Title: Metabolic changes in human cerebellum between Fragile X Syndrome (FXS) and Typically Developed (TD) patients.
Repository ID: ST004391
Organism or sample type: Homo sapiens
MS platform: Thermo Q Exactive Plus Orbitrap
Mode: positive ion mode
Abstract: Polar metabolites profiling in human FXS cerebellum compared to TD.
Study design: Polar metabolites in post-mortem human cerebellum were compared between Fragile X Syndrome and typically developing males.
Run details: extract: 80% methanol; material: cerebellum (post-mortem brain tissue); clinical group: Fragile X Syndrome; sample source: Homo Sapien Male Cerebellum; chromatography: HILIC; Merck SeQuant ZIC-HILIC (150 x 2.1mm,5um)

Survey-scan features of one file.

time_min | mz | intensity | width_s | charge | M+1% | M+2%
2.67 | 290.269 | 2.3e4 | 19 | - | - | -
2.67 | 112.100 | 2.0e4 | 16 | - | - | -
2.67 | 180.138 | 1.9e4 | 13 | - | - | -
2.69 | 297.154 | 7.2e4 | 16 | - | - | -
2.69 | 88.073 | 4.6e4 | 105 | - | - | -
2.69 | 158.081 | 3.0e4 | 57 | - | - | -
2.69 | 304.300 | 2.3e4 | 37 | - | - | -
2.69 | 400.378 | 2.1e4 | 25 | - | - | -
2.69 | 222.149 | 2.0e4 | 19 | - | - | -
2.69 | 158.992 | 1.8e4 | 25 | - | - | -
2.69 | 565.566 | 1.5e4 | 15 | - | - | -
2.71 | 256.263 | 2.6e4 | 28 | - | - | -
2.71 | 138.066 | 1.7e4 | 20 | - | - | -
2.74 | 162.058 | 6.9e4 | 29 | - | - | -
2.74 | 134.081 | 2.9e4 | 25 | - | - | -
2.74 | 251.054 | 2.5e4 | 37 | - | - | -
2.74 | 209.154 | 2.3e4 | 23 | - | - | -
2.74 | 141.102 | 1.7e4 | 10 | - | - | -
2.74 | 90.080 | 1.7e4 | 22 | - | - | -
2.76 | 168.123 | 3.3e4 | 73 | - | - | -
2.76 | 113.112 | 3.2e4 | 18 | - | - | -
2.76 | 131.997 | 3.2e4 | 22 | - | - | -
2.76 | 200.237 | 3.0e4 | 44 | - | - | -
2.76 | 206.083 | 2.5e4 | 20 | - | - | -
2.76 | 150.128 | 2.2e4 | 15 | - | - | -
2.79 | 171.185 | 1.1e5 | 32 | - | - | -
2.79 | 114.055 | 2.4e4 | 63 | - | - | -
2.79 | 445.164 | 2.2e4 | 32 | - | - | -
2.81 | 310.141 | 3.9e4 | 20 | - | - | -
2.81 | 113.103 | 3.8e4 | 31 | - | - | -
2.81 | 138.091 | 2.8e4 | 31 | - | - | -
2.81 | 243.186 | 2.8e4 | 16 | - | - | -
2.81 | 577.414 | 2.5e4 | 13 | - | - | -
2.81 | 936.892 | 2.0e4 | 16 | - | - | -
2.84 | 151.097 | 1.2e5 | 38 | - | - | -
2.84 | 169.097 | 2.7e4 | 18 | - | - | -
2.84 | 98.985 | 2.6e4 | 70 | - | - | -
2.84 | 155.047 | 1.9e4 | 22 | - | - | -
2.84 | 307.997 | 1.9e4 | 20 | - | - | -
2.84 | 147.065 | 1.9e4 | 16 | - | - | -
2.84 | 119.126 | 1.8e4 | 12 | - | - | -
2.84 | 401.247 | 1.8e4 | 10 | - | - | -
2.84 | 160.116 | 1.8e4 | 18 | - | - | -
2.84 | 448.363 | 1.7e4 | 15 | - | - | -
2.84 | 211.169 | 1.4e4 | 7 | - | - | -
2.86 | 162.907 | 1.9e4 | 13 | - | - | -
2.86 | 107.061 | 1.8e4 | 18 | - | - | -
2.88 | 111.044 | 3.3e4 | 179 | - | - | -
2.88 | 234.185 | 3.2e4 | 152 | - | - | -
2.88 | 142.142 | 3.1e4 | 107 | - | - | -
2.88 | 488.358 | 2.5e4 | 34 | - | - | -
2.88 | 418.379 | 2.4e4 | 18 | - | - | -
2.88 | 165.102 | 2.1e4 | 20 | - | - | -
2.88 | 156.077 | 1.9e4 | 15 | - | - | -
2.91 | 265.104 | 3.0e4 | 69 | - | - | -
2.91 | 433.254 | 2.4e4 | 22 | - | - | -
2.91 | 353.120 | 2.1e4 | 16 | - | - | -
2.93 | 144.065 | 4.4e4 | 13 | - | - | -
2.93 | 122.071 | 2.5e4 | 124 | - | - | -
2.96 | 824.768 | 3.1e4 | 94 | - | - | -
2.96 | 212.165 | 2.2e4 | 22 | - | - | -
2.96 | 186.196 | 2.1e4 | 12 | - | - | -
2.96 | 838.784 | 1.9e4 | 26 | - | - | -
2.96 | 280.096 | 1.6e4 | 15 | - | - | -
2.96 | 163.123 | 1.5e4 | 10 | - | - | -
2.98 | 133.064 | 2.4e4 | 25 | - | - | -
2.98 | 100.051 | 2.1e4 | 48 | - | - | -
3.01 | 536.165 | 2.5e4 | 47 | - | - | -
3.01 | 193.095 | 2.2e4 | 34 | - | - | -
3.01 | 236.073 | 2.1e4 | 18 | - | - | -
3.01 | 193.122 | 2.1e4 | 20 | - | - | -
3.01 | 133.101 | 2.0e4 | 18 | - | - | -
3.01 | 240.142 | 1.6e4 | 7 | - | - | -
3.03 | 212.081 | 2.5e4 | 15 | - | - | -
3.03 | 316.175 | 2.0e4 | 23 | - | - | -
3.03 | 154.098 | 2.0e4 | 12 | - | - | -
3.03 | 139.087 | 1.8e4 | 10 | - | - | -
3.06 | 143.082 | 6.1e4 | 15 | - | - | -
3.06 | 152.107 | 2.6e4 | 41 | - | - | -
3.06 | 130.050 | 2.5e4 | 19 | - | - | -
3.06 | 171.157 | 2.2e4 | 28 | - | - | -
3.06 | 359.210 | 2.2e4 | 20 | - | - | -
3.08 | 144.066 | 7.9e4 | 16 | - | - | -
3.08 | 134.081 | 2.9e4 | 22 | - | - | -
3.08 | 908.861 | 2.9e4 | 31 | - | - | -
3.08 | 117.066 | 2.4e4 | 10 | - | - | -
3.08 | 118.069 | 2.3e4 | 19 | - | - | -
3.08 | 332.331 | 2.3e4 | 40 | - | - | -
3.08 | 182.009 | 2.3e4 | 29 | - | - | -
3.08 | 140.082 | 2.1e4 | 18 | - | - | -
3.08 | 533.540 | 2.0e4 | 15 | - | - | -
3.08 | 141.983 | 2.0e4 | 9 | - | - | -
3.10 | 81.070 | 2.4e4 | 18 | - | - | -
3.10 | 182.190 | 2.4e4 | 63 | - | - | -
3.10 | 99.100 | 1.9e4 | 13 | - | - | -
3.13 | 852.799 | 3.3e4 | 79 | - | - | -
3.13 | 206.025 | 2.9e4 | 16 | - | - | -
3.13 | 108.081 | 2.4e4 | 31 | - | - | -
3.13 | 201.123 | 2.2e4 | 9 | - | - | -
3.13 | 159.157 | 1.8e4 | 12 | - | - | -
3.13 | 350.326 | 1.7e4 | 12 | - | - | -
3.15 | 204.069 | 4.3e4 | 20 | - | - | -
3.15 | 126.103 | 2.7e4 | 64 | - | - | -
3.15 | 144.102 | 2.7e4 | 123 | - | - | -
3.15 | 290.269 | 2.2e4 | 13 | - | - | -
3.18 | 123.050 | 1.3e5 | 6 | - | - | -
3.18 | 79.022 | 1.1e5 | 13 | - | - | -
3.18 | 123.041 | 7.2e4 | 51 | - | - | -
3.18 | 235.119 | 5.4e4 | 18 | - | - | -
3.18 | 277.118 | 2.8e4 | 19 | - | - | -
3.20 | 124.052 | 1.4e5 | 12 | - | - | -
3.20 | 190.050 | 1.1e5 | 22 | - | - | -
3.20 | 300.147 | 6.2e4 | 16 | - | - | -
3.20 | 96.045 | 5.6e4 | 20 | - | - | -
3.20 | 164.082 | 4.3e4 | 10 | - | - | -
3.20 | 256.175 | 2.9e4 | 116 | - | - | -
3.20 | 73.077 | 2.8e4 | 98 | - | - | -
3.20 | 211.200 | 2.7e4 | 51 | - | - | -
3.20 | 167.107 | 2.6e4 | 18 | - | - | -
3.20 | 522.597 | 2.6e4 | 40 | - | - | -
3.20 | 82.066 | 2.1e4 | 25 | - | - | -
3.20 | 437.345 | 1.7e4 | 10 | - | - | -
3.23 | 310.176 | 6.7e4 | 38 | - | - | -
3.23 | 119.061 | 5.0e4 | 10 | - | - | -
3.23 | 174.058 | 3.1e4 | 29 | - | - | -
3.23 | 172.112 | 3.0e4 | 53 | - | - | -
3.23 | 200.128 | 2.4e4 | 28 | - | - | -
3.23 | 400.378 | 2.2e4 | 23 | - | - | -
3.23 | 218.175 | 2.2e4 | 15 | - | - | -
3.23 | 240.142 | 2.0e4 | 13 | - | - | -
3.25 | 192.069 | 1.4e5 | 28 | - | - | -
3.25 | 80.050 | 9.7e4 | 18 | - | - | -
3.25 | 247.108 | 9.2e4 | 20 | - | - | -
3.25 | 136.039 | 4.9e4 | 13 | - | - | -
3.25 | 212.081 | 3.3e4 | 22 | - | - | -
3.25 | 315.184 | 2.7e4 | 13 | - | - | -
3.25 | 640.587 | 2.6e4 | 47 | - | - | -
3.25 | 149.060 | 2.3e4 | 37 | - | - | -
3.25 | 684.202 | 2.0e4 | 26 | - | - | -
3.25 | 177.066 | 1.8e4 | 10 | - | - | -
3.25 | 158.093 | 1.7e4 | 13 | - | - | -
3.28 | 154.050 | 4.8e4 | 12 | - | - | -
3.28 | 221.074 | 3.5e4 | 75 | - | - | -
3.28 | 919.489 | 3.0e4 | 16 | - | - | -
3.28 | 796.540 | 2.8e4 | 81 | - | - | -
3.28 | 151.087 | 2.8e4 | 72 | - | - | -
3.28 | 308.279 | 2.7e4 | 45 | - | - | -
3.28 | 237.123 | 2.6e4 | 51 | - | - | -
3.28 | 377.229 | 2.2e4 | 28 | - | - | -
3.28 | 127.073 | 2.0e4 | 29 | - | - | -
3.28 | 198.124 | 1.8e4 | 50 | - | - | -
3.28 | 195.113 | 1.7e4 | 18 | - | - | -
3.30 | 172.097 | 9.6e4 | 31 | - | - | -
3.30 | 292.165 | 6.4e4 | 19 | - | - | -
3.30 | 167.093 | 3.4e4 | 16 | - | - | -
3.30 | 334.172 | 2.7e4 | 23 | - | - | -
3.30 | 120.066 | 2.7e4 | 31 | - | - | -
3.30 | 556.441 | 2.5e4 | 40 | - | - | -
3.30 | 370.233 | 2.3e4 | 20 | - | - | -
3.30 | 155.107 | 2.0e4 | 31 | - | - | -
3.30 | 153.102 | 2.0e4 | 20 | - | - | -
3.30 | 140.082 | 1.9e4 | 20 | - | - | -
3.30 | 246.134 | 1.5e4 | 10 | - | - | -
3.32 | 113.112 | 3.2e4 | 23 | - | - | -
3.32 | 219.174 | 2.7e4 | 54 | - | - | -
3.32 | 231.112 | 2.5e4 | 29 | - | - | -
3.32 | 608.311 | 2.1e4 | 6 | - | - | -
3.32 | 258.170 | 2.1e4 | 34 | - | - | -
3.32 | 205.064 | 1.9e4 | 12 | - | - | -
3.32 | 198.185 | 1.9e4 | 37 | - | - | -
3.32 | 292.102 | 1.9e4 | 18 | - | - | -
3.35 | 166.086 | 2.7e4 | 37 | - | - | -
3.35 | 187.108 | 2.6e4 | 25 | - | - | -
3.35 | 504.265 | 2.4e4 | 22 | - | - | -
3.37 | 203.139 | 1.2e5 | 29 | - | - | -
3.37 | 179.126 | 3.6e4 | 61 | - | - | -
3.37 | 223.119 | 3.4e4 | 44 | - | - | -
3.37 | 192.138 | 2.6e4 | 16 | - | - | -
3.37 | 141.983 | 2.4e4 | 19 | - | - | -
3.37 | 124.076 | 1.9e4 | 10 | - | - | -
3.40 | 223.108 | 4.4e4 | 25 | - | - | -
3.40 | 199.011 | 2.6e4 | 76 | - | - | -
3.40 | 423.182 | 2.4e4 | 15 | - | - | -
3.40 | 212.033 | 2.3e4 | 10 | - | - | -
3.40 | 84.045 | 2.3e4 | 41 | - | - | -
3.40 | 263.139 | 2.1e4 | 10 | - | - | -
3.42 | 119.126 | 1.6e4 | 15 | - | - | -
3.45 | 208.133 | 2.3e4 | 23 | - | - | -
3.45 | 140.143 | 2.0e4 | 10 | - | - | -
3.45 | 212.127 | 2.0e4 | 12 | - | - | -
3.45 | 350.326 | 1.9e4 | 16 | - | - | -
3.45 | 229.236 | 1.8e4 | 29 | - | - | -
3.45 | 98.060 | 1.7e4 | 15 | - | - | -
3.47 | 180.159 | 1.9e4 | 20 | - | - | -
3.47 | 307.948 | 1.9e4 | 10 | - | - | -
3.47 | 164.107 | 1.8e4 | 7 | - | - | -
3.47 | 180.138 | 1.7e4 | 9 | - | - | -
3.49 | 270.155 | 1.1e5 | 37 | - | - | -
3.49 | 158.173 | 4.9e4 | 40 | - | - | -
3.49 | 188.092 | 4.9e4 | 31 | - | - | -
